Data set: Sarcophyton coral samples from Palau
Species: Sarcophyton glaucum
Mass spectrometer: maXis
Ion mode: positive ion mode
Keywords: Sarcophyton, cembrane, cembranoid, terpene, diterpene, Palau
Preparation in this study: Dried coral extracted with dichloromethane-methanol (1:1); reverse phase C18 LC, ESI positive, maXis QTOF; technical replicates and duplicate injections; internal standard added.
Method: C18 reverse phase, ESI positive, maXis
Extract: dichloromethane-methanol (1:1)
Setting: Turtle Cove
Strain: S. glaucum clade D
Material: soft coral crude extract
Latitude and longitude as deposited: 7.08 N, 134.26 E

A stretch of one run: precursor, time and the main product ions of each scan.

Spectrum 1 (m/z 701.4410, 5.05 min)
(325.2022, 51) | (339.1821, 327) | (340.1853, 75) | (385.2261, 1000) | (386.2298, 241) | (387.2309, 34)

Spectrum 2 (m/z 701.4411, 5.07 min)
(325.2016, 76) | (339.1820, 507) | (340.1854, 113) | (371.2098, 69) | (383.2107, 66) | (385.2263, 1000) | (386.2297, 260) | (387.2057, 159)

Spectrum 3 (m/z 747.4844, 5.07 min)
(184.0507, 46) | (325.2028, 80) | (339.1804, 144) | (369.1906, 30) | (371.2095, 469) | (372.2137, 111) | (373.1576, 54) | (383.2100, 67) | (385.2264, 1000) | (386.2303, 286) | (387.1777, 124) | (399.2076, 32) | (401.2229, 112) | (405.1901, 48) | (427.2058, 53) | (428.2042, 31) | (428.2380, 32) | (429.2197, 124) | (431.2344, 73) | (433.1829, 408) | (433.2523, 60) | (434.1852, 76) | (447.1999, 30)

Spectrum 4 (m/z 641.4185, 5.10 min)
(325.2018, 1000) | (326.2054, 213) | (327.2099, 33) | (339.1821, 574) | (340.1858, 116)

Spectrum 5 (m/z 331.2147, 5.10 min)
(93.0346, 354) | (95.0517, 354) | (105.0373, 638) | (107.0539, 611) | (117.0389, 272) | (119.0549, 1000) | (121.0709, 317) | (131.0565, 757) | (133.0723, 769) | (134.0765, 238) | (135.0515, 350) | (135.0888, 210) | (143.0579, 355) | (145.0742, 874) | (147.0530, 226) | (147.0906, 301) | (149.0687, 241) | (155.0591, 288) | (156.0674, 246) | (157.0758, 664) | (159.0907, 662) | (161.0704, 427) | (163.0855, 223) | (165.0661, 244) | (169.0773, 449) | (171.0926, 521) | (173.1091, 275) | (183.0936, 682) | (185.1082, 294) | (197.1122, 322) | (199.1254, 269) | (201.1072, 261) | (211.1264, 257) | (225.1438, 540) | (243.1561, 611) | (253.1790, 384)

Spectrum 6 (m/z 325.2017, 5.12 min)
(91.0196, 65) | (93.0347, 62) | (105.0371, 160) | (107.0528, 87) | (119.0546, 93) | (121.0701, 129) | (123.0507, 48) | (129.0373, 49) | (131.0555, 110) | (133.0720, 137) | (143.0587, 116) | (145.0736, 199) | (147.0934, 47) | (149.0681, 73) | (157.0757, 172) | (159.0906, 173) | (160.0920, 71) | (161.0751, 53) | (161.1065, 51) | (169.0779, 143) | (170.0832, 63) | (171.0910, 102) | (173.1095, 105) | (175.1252, 69) | (182.0818, 62) | (183.0928, 61) | (184.0513, 67) | (185.1075, 61) | (187.1253, 92) | (197.1137, 67) | (211.1271, 62) | (225.1395, 91) | (267.1937, 71) | (284.2209, 53) | (323.1861, 57) | (325.2022, 1000)

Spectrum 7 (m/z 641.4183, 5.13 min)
(325.2010, 1000) | (326.2054, 210) | (327.2172, 191) | (328.2224, 33) | (337.1648, 31) | (339.1814, 467) | (340.1868, 92) | (341.1964, 75)

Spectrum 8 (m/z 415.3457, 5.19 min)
(70.0265, 224) | (97.0417, 47) | (113.0383, 42) | (115.0552, 1000) | (116.0393, 418) | (116.0577, 70) | (133.0687, 101) | (141.0382, 54) | (158.0546, 62) | (361.3113, 54) | (379.3220, 71) | (380.3107, 88) | (397.3344, 71) | (398.3210, 70) | (399.3240, 30) | (415.3455, 34)

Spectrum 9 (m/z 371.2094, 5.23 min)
(77.0014, 32) | (84.9231, 32) | (91.0184, 33) | (93.0355, 51) | (95.0515, 33) | (105.0369, 43) | (109.0329, 34) | (119.0562, 131) | (121.0719, 34) | (133.0696, 57) | (135.0512, 30) | (135.0869, 52) | (145.0725, 37) | (147.0886, 77) | (155.0578, 83) | (157.0745, 43) | (159.0900, 32) | (171.0901, 31) | (175.0881, 36) | (181.1019, 30) | (185.0777, 42) | (187.1271, 46) | (191.0853, 36) | (195.0966, 40) | (203.0806, 58) | (209.1098, 35) | (213.1351, 37) | (243.0405, 32) | (267.1149, 35) | (309.1707, 49) | (311.1823, 37) | (313.1642, 92) | (327.1498, 38) | (339.1823, 62) | (369.1947, 786) | (371.2099, 1000)

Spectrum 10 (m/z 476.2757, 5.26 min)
(107.0526, 46) | (121.0701, 39) | (145.0730, 39) | (150.0620, 88) | (159.0912, 46) | (181.0830, 122) | (190.0889, 57) | (218.1326, 94) | (301.1862, 123) | (301.6899, 42) | (307.1870, 62) | (309.2013, 79) | (309.7032, 44) | (313.1701, 75) | (316.1939, 112) | (316.6937, 50) | (324.2070, 86) | (324.7104, 38) | (325.1734, 45) | (327.1527, 58) | (331.1844, 159) | (332.1882, 41) | (343.1826, 220) | (344.1841, 44) | (345.1650, 87) | (352.2509, 543) | (353.2556, 148) | (361.1952, 221) | (362.1996, 72) | (363.1740, 61) | (401.2283, 40) | (412.2743, 108) | (416.2524, 1000) | (417.2554, 325) | (418.2511, 68) | (476.2749, 180)

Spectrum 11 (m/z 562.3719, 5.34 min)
(104.0743, 537) | (105.0769, 32) | (132.0728, 210) | (178.0834, 74) | (562.3716, 1000)

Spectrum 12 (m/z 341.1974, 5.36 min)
(91.0196, 105) | (93.0375, 66) | (95.0508, 84) | (105.0377, 121) | (107.0529, 110) | (119.0554, 192) | (121.0702, 99) | (129.0394, 103) | (130.0469, 62) | (131.0567, 150) | (133.0714, 126) | (135.0871, 75) | (143.0565, 111) | (145.0736, 133) | (146.0780, 63) | (147.0883, 68) | (149.0700, 93) | (156.0643, 65) | (157.0743, 128) | (159.0884, 113) | (161.1054, 67) | (169.0750, 94) | (173.1107, 65) | (175.1230, 94) | (183.0929, 78) | (185.1100, 100) | (187.1266, 104) | (195.0432, 64) | (199.0915, 66) | (225.1461, 75) | (283.1528, 71) | (295.1508, 87) | (309.1727, 74) | (323.1843, 72) | (339.1814, 495) | (341.1972, 1000)

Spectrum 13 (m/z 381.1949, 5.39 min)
(93.0360, 35) | (95.0504, 46) | (105.0367, 63) | (107.0535, 44) | (119.0543, 49) | (121.0691, 41) | (131.0565, 36) | (133.0723, 115) | (135.0508, 39) | (143.0587, 33) | (145.0734, 44) | (147.0894, 36) | (149.0675, 36) | (155.0613, 32) | (156.0645, 32) | (157.0744, 45) | (159.0908, 38) | (161.1070, 45) | (163.0513, 35) | (169.0765, 34) | (171.0923, 58) | (173.0728, 38) | (173.1073, 34) | (177.0650, 40) | (185.1094, 37) | (191.0865, 38) | (199.1273, 43) | (253.1779, 34) | (281.1727, 32) | (321.1703, 1000) | (322.1735, 153) | (323.1805, 54) | (339.1819, 302) | (340.1836, 69) | (357.1943, 38) | (381.1950, 85)

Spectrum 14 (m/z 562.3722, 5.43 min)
(104.0742, 721) | (105.0775, 49) | (132.0731, 237) | (562.3716, 1000)

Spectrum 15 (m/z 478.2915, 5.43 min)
(136.0448, 40) | (146.9818, 66) | (150.0621, 42) | (218.1320, 120) | (219.1370, 32) | (272.1828, 24) | (354.2661, 772) | (355.2693, 198) | (356.2729, 25) | (403.2433, 232) | (404.2493, 154) | (405.2505, 37) | (434.2323, 43) | (478.2909, 1000)

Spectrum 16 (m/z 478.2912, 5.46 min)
(136.0446, 55) | (146.9808, 84) | (150.0617, 47) | (218.1313, 133) | (219.1370, 46) | (286.1966, 30) | (352.2524, 63) | (354.2661, 812) | (355.2696, 214) | (356.2776, 34) | (403.2430, 298) | (404.2490, 192) | (405.2509, 31) | (414.2921, 37) | (416.2533, 81) | (418.2678, 107) | (419.2683, 31) | (434.2350, 28) | (476.2744, 47) | (478.2912, 1000)

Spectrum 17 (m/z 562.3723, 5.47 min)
(104.0741, 658) | (105.0776, 36) | (132.0731, 210) | (133.0749, 23) | (562.3719, 1000)

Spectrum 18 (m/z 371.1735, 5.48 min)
(93.0351, 14) | (95.0501, 11) | (105.0376, 17) | (107.0543, 11) | (109.0331, 8) | (109.0711, 10) | (119.0563, 16) | (121.0704, 7) | (131.0550, 8) | (133.0723, 15) | (135.0516, 7) | (143.0591, 12) | (145.0714, 14) | (147.0901, 17) | (149.0726, 10) | (157.0717, 12) | (159.0889, 14) | (175.0857, 13) | (184.0953, 11) | (185.1083, 9) | (187.1253, 9) | (199.1274, 9) | (208.0693, 6) | (213.1093, 7) | (253.0942, 7) | (271.1511, 7) | (299.1482, 166) | (300.1515, 17) | (313.2008, 13) | (314.2057, 8) | (327.1569, 10) | (341.1711, 11) | (343.1771, 18) | (345.1634, 7) | (369.1936, 98) | (371.1735, 1000)

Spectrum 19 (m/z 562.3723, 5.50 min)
(104.0742, 974) | (105.0781, 42) | (132.0724, 349) | (178.0839, 57) | (562.3719, 1000)

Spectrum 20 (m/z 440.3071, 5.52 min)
(81.0339, 39) | (84.0442, 39) | (84.9244, 37) | (95.0513, 33) | (105.0377, 45) | (109.0174, 30) | (119.0567, 41) | (121.0715, 69) | (123.0871, 34) | (136.0470, 79) | (137.1029, 37) | (145.0718, 67) | (147.0889, 36) | (154.9835, 42) | (159.0911, 61) | (161.0738, 31) | (189.1034, 30) | (206.1263, 32) | (220.1478, 167) | (266.2679, 755) | (267.2726, 160) | (284.2811, 270) | (304.2099, 43) | (311.1551, 34) | (329.1646, 32) | (355.1487, 38) | (364.2544, 57) | (373.1601, 87) | (374.2945, 1000) | (375.2953, 243) | (376.3102, 40) | (383.2116, 74) | (391.1700, 59) | (419.1687, 75) | (423.2697, 72) | (438.2928, 505)

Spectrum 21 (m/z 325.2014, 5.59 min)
(81.0348, 21) | (91.0204, 15) | (93.0345, 24) | (105.0372, 36) | (107.0539, 23) | (109.0688, 18) | (119.0551, 29) | (121.0703, 36) | (122.9819, 21) | (131.0575, 17) | (133.0727, 18) | (137.0319, 16) | (140.9952, 36) | (143.0571, 14) | (145.0736, 27) | (147.0482, 15) | (152.0410, 21) | (155.0475, 22) | (157.0748, 14) | (159.0072, 31) | (161.0471, 28) | (161.1065, 16) | (163.0447, 15) | (170.0546, 22) | (171.0683, 47) | (173.0658, 17) | (177.0206, 26) | (180.0755, 174) | (181.0782, 28) | (182.0714, 34) | (189.0811, 102) | (205.0336, 17) | (207.0481, 18) | (225.0589, 16) | (322.6964, 31) | (325.2015, 1000)

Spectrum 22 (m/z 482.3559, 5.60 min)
(86.0607, 111) | (104.0740, 1000) | (105.0779, 56) | (124.9699, 259) | (166.0384, 48) | (180.0754, 70) | (184.0502, 899) | (185.0538, 58) | (189.0809, 65) | (341.1679, 71) | (359.1790, 70) | (482.3553, 542)

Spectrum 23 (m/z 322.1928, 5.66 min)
(81.0327, 48) | (91.0198, 35) | (93.0359, 64) | (95.0514, 43) | (105.0377, 80) | (107.0534, 89) | (109.0688, 55) | (119.0548, 86) | (121.0704, 109) | (131.0558, 37) | (133.0720, 101) | (135.0882, 59) | (140.9938, 38) | (145.0733, 93) | (147.0492, 40) | (147.0899, 71) | (155.0471, 33) | (157.0750, 50) | (159.0070, 36) | (159.0910, 91) | (161.0476, 90) | (161.0706, 34) | (161.1066, 71) | (163.0848, 34) | (170.0538, 62) | (171.0692, 247) | (173.1072, 42) | (180.0751, 1000) | (181.0775, 46) | (189.0811, 779) | (198.0881, 101) | (225.0596, 38) | (273.1003, 38) | (291.1141, 44) | (293.1273, 33) | (322.1934, 329)

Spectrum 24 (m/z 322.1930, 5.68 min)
(81.0331, 50) | (91.0185, 42) | (93.0352, 108) | (95.0514, 60) | (105.0375, 141) | (107.0534, 130) | (109.0678, 57) | (119.0545, 121) | (121.0706, 109) | (131.0558, 61) | (133.0725, 118) | (135.0880, 108) | (143.0566, 44) | (145.0740, 132) | (147.0894, 145) | (149.1058, 84) | (151.0850, 46) | (156.0604, 36) | (157.0738, 59) | (159.0906, 118) | (161.0466, 79) | (161.1064, 70) | (163.0859, 54) | (170.0520, 79) | (171.0690, 248) | (173.1071, 57) | (175.1234, 51) | (180.0748, 1000) | (185.1105, 41) | (189.0811, 739) | (198.0867, 80) | (213.1422, 39) | (275.1172, 48) | (291.1137, 53) | (315.1505, 38) | (322.1931, 224)

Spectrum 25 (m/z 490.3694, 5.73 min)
(85.0653, 24) | (104.0740, 673) | (105.0763, 36) | (109.0694, 26) | (123.0871, 27) | (132.0727, 176) | (133.0747, 28) | (239.2191, 133) | (257.2304, 21) | (313.2615, 260) | (314.2643, 42) | (359.1778, 20) | (432.2485, 138) | (433.2491, 36) | (488.2755, 22) | (490.3694, 1000)

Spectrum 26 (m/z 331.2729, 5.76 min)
(81.0327, 315) | (85.0654, 236) | (91.0199, 203) | (93.0341, 250) | (95.0509, 602) | (105.0374, 581) | (107.0529, 461) | (109.0693, 537) | (119.0534, 489) | (121.0693, 240) | (123.0864, 245) | (131.0557, 375) | (133.0728, 606) | (134.0761, 159) | (137.1047, 197) | (143.0579, 362) | (145.0742, 396) | (147.0547, 214) | (147.0902, 577) | (149.0673, 187) | (157.0740, 477) | (159.0543, 164) | (159.0905, 343) | (161.0709, 214) | (161.1087, 243) | (163.0864, 253) | (169.0769, 202) | (171.0925, 359) | (180.0734, 219) | (197.1117, 161) | (213.1450, 167) | (225.1449, 186) | (287.2411, 231) | (312.3158, 1000) | (313.2573, 176) | (313.3160, 184)

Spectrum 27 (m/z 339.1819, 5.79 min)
(93.0354, 120) | (95.0153, 71) | (95.0512, 123) | (105.0368, 111) | (107.0541, 128) | (119.0541, 211) | (121.0696, 80) | (123.0501, 73) | (131.0562, 123) | (132.0587, 66) | (133.0744, 195) | (135.0949, 71) | (144.0567, 66) | (145.0722, 165) | (147.0278, 65) | (147.0519, 108) | (147.0910, 178) | (149.0692, 163) | (151.0491, 79) | (159.0545, 74) | (159.0928, 128) | (161.0706, 184) | (165.0651, 71) | (169.0772, 127) | (171.0906, 113) | (173.1047, 89) | (175.0906, 116) | (177.0195, 66) | (183.0943, 112) | (187.1274, 84) | (195.0894, 71) | (223.1302, 72) | (235.1532, 67) | (261.1000, 79) | (337.1670, 66) | (339.1812, 1000)

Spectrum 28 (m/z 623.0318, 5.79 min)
(154.9847, 100) | (234.9586, 44) | (252.9704, 81) | (289.9286, 44) | (325.2016, 66) | (331.9420, 84) | (351.9480, 52) | (353.9454, 45) | (373.9539, 36) | (393.9631, 163) | (413.9707, 100) | (415.9641, 88) | (455.9822, 143) | (457.9783, 43) | (475.9893, 161) | (477.9861, 280) | (478.9842, 40) | (540.0024, 760) | (541.0084, 83) | (558.0156, 236) | (623.0323, 1000)

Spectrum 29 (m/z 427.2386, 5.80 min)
(81.0340, 73) | (93.0342, 47) | (107.0545, 86) | (119.0536, 56) | (121.0701, 39) | (131.0547, 57) | (133.0724, 74) | (135.0860, 39) | (143.0601, 42) | (145.0748, 94) | (147.0887, 96) | (149.1051, 47) | (157.0753, 137) | (159.0926, 108) | (161.1062, 52) | (169.0748, 45) | (171.0928, 41) | (173.1082, 69) | (183.0940, 91) | (187.1267, 56) | (197.1097, 53) | (199.1261, 50) | (211.1286, 63) | (227.1588, 50) | (229.1429, 38) | (267.1968, 80) | (307.1914, 336) | (308.1929, 93) | (359.1781, 47) | (365.1940, 43) | (367.1789, 118) | (367.2143, 1000) | (368.2184, 253) | (369.2283, 108) | (387.1731, 43) | (427.2373, 562)

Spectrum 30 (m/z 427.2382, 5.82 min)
(93.0354, 51) | (105.0372, 63) | (107.0520, 82) | (119.0551, 97) | (121.0709, 53) | (131.0569, 50) | (133.0753, 69) | (135.0884, 74) | (137.9927, 74) | (143.0585, 74) | (145.0737, 135) | (147.0881, 91) | (155.0606, 65) | (157.0745, 83) | (161.1064, 48) | (163.0859, 48) | (169.0771, 51) | (171.0943, 109) | (172.0943, 52) | (173.1104, 119) | (183.0935, 88) | (185.1092, 53) | (197.1092, 70) | (201.1434, 60) | (211.1269, 63) | (227.1634, 49) | (285.2101, 55) | (307.1884, 215) | (308.1918, 53) | (367.1797, 121) | (367.2138, 1000) | (368.2176, 304) | (369.1947, 60) | (371.1805, 71) | (383.2088, 46) | (427.2374, 732)

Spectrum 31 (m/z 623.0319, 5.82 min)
(154.9843, 46) | (252.9696, 51) | (269.9220, 40) | (289.9273, 55) | (323.1853, 47) | (325.2024, 76) | (331.9438, 83) | (351.9498, 58) | (373.9564, 38) | (393.9627, 149) | (413.9698, 108) | (415.9640, 75) | (455.9822, 137) | (457.9770, 44) | (475.9889, 169) | (477.9839, 321) | (540.0031, 817) | (541.0079, 112) | (558.0141, 237) | (559.0193, 34) | (623.0329, 1000)

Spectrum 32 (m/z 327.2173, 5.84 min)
(91.0182, 74) | (93.0358, 111) | (95.0529, 62) | (103.0229, 51) | (105.0367, 176) | (107.0523, 57) | (110.0264, 79) | (119.0555, 202) | (123.0498, 49) | (129.0397, 71) | (131.0557, 100) | (133.0742, 122) | (135.0875, 70) | (142.0485, 55) | (143.0577, 135) | (144.0633, 57) | (145.0747, 172) | (147.0892, 89) | (157.0749, 130) | (159.0929, 152) | (161.1060, 76) | (169.0781, 53) | (171.0910, 82) | (173.1075, 57) | (175.0862, 50) | (185.1050, 76) | (187.1277, 66) | (190.0834, 61) | (199.1255, 55) | (213.1443, 63) | (225.1444, 60) | (269.2126, 81) | (282.3001, 400) | (283.3035, 59) | (325.2016, 554) | (327.2172, 1000)

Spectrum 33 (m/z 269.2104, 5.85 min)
(91.0196, 164) | (93.0368, 182) | (95.0518, 257) | (105.0371, 559) | (107.0529, 348) | (119.0549, 601) | (121.0704, 278) | (129.0414, 202) | (131.0555, 355) | (133.0719, 662) | (135.0889, 171) | (142.0489, 215) | (143.0580, 578) | (145.0746, 616) | (147.0893, 511) | (155.0575, 189) | (156.0668, 248) | (157.0753, 878) | (159.0906, 662) | (161.1066, 328) | (169.0763, 287) | (171.0923, 653) | (173.1085, 231) | (183.0940, 301) | (184.1007, 167) | (185.1089, 575) | (197.1116, 422) | (199.1257, 647) | (211.1272, 604) | (212.1322, 167) | (213.1437, 544) | (225.1441, 200) | (226.1509, 285) | (227.1603, 361) | (267.1961, 170) | (269.2106, 1000)

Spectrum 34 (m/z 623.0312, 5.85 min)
(327.2160, 51) | (331.9431, 61) | (351.9484, 65) | (393.9633, 138) | (413.9712, 89) | (415.9651, 99) | (455.9825, 143) | (457.9764, 39) | (475.9877, 121) | (477.9845, 228) | (540.0034, 738) | (541.0040, 76) | (558.0141, 239) | (623.0318, 1000)

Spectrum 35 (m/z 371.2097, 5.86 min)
(81.0348, 23) | (91.0197, 36) | (93.0353, 21) | (95.0502, 29) | (105.0367, 43) | (107.0525, 35) | (108.0570, 32) | (109.0704, 35) | (119.0551, 28) | (121.0704, 34) | (124.9905, 365) | (126.9945, 17) | (131.0555, 35) | (133.0732, 24) | (143.0586, 17) | (145.0728, 21) | (147.0526, 22) | (147.0944, 17) | (157.0718, 24) | (159.0943, 31) | (171.0935, 17) | (181.0812, 49) | (190.0914, 29) | (199.0086, 17) | (199.1272, 29) | (269.1718, 161) | (270.1747, 17) | (293.1309, 20) | (311.1741, 16) | (327.2187, 34) | (328.2206, 44) | (329.2332, 59) | (343.1841, 37) | (361.1929, 29) | (369.1939, 263) | (371.2088, 1000)

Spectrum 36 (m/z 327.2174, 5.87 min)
(81.0328, 82) | (93.0367, 101) | (95.0506, 141) | (105.0363, 207) | (107.0528, 171) | (119.0558, 198) | (121.0711, 115) | (131.0561, 198) | (133.0723, 166) | (135.0519, 75) | (135.0868, 67) | (142.0513, 75) | (143.0584, 79) | (145.0743, 168) | (147.0900, 209) | (157.0763, 190) | (159.0908, 216) | (161.1058, 144) | (169.0767, 81) | (170.0830, 79) | (171.0947, 139) | (172.0958, 68) | (173.1066, 120) | (175.0838, 101) | (181.0865, 70) | (183.0944, 69) | (185.1099, 129) | (197.1106, 75) | (227.1603, 69) | (269.2117, 73) | (282.3018, 342) | (283.3068, 102) | (286.2346, 79) | (309.3152, 92) | (325.2023, 938) | (327.2158, 1000)

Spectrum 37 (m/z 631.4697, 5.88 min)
(145.0723, 31) | (325.2022, 514) | (326.2051, 104) | (327.2178, 1000) | (328.2213, 251) | (329.2325, 180)

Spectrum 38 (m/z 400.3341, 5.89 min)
(84.9925, 1000) | (144.0746, 132) | (239.2174, 53) | (341.2576, 163) | (400.3340, 710)

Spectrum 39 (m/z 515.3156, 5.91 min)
(72.9915, 10) | (86.0609, 17) | (87.0642, 7) | (91.0210, 10) | (104.0741, 237) | (105.0763, 16) | (132.0733, 80) | (133.0731, 11) | (185.0177, 21) | (280.1191, 8) | (325.1977, 8) | (359.1757, 7) | (361.1894, 7) | (375.1766, 8) | (457.2617, 58) | (458.2708, 10) | (459.2665, 7) | (513.2783, 8) | (513.3193, 14) | (515.3160, 1000)

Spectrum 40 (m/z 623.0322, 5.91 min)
(289.9278, 62) | (290.9127, 37) | (331.9425, 84) | (351.9495, 64) | (393.9624, 171) | (413.9710, 109) | (415.9661, 116) | (455.9822, 169) | (457.9767, 43) | (475.9890, 189) | (477.9838, 327) | (540.0034, 844) | (541.0087, 88) | (558.0160, 277) | (623.0317, 1000)
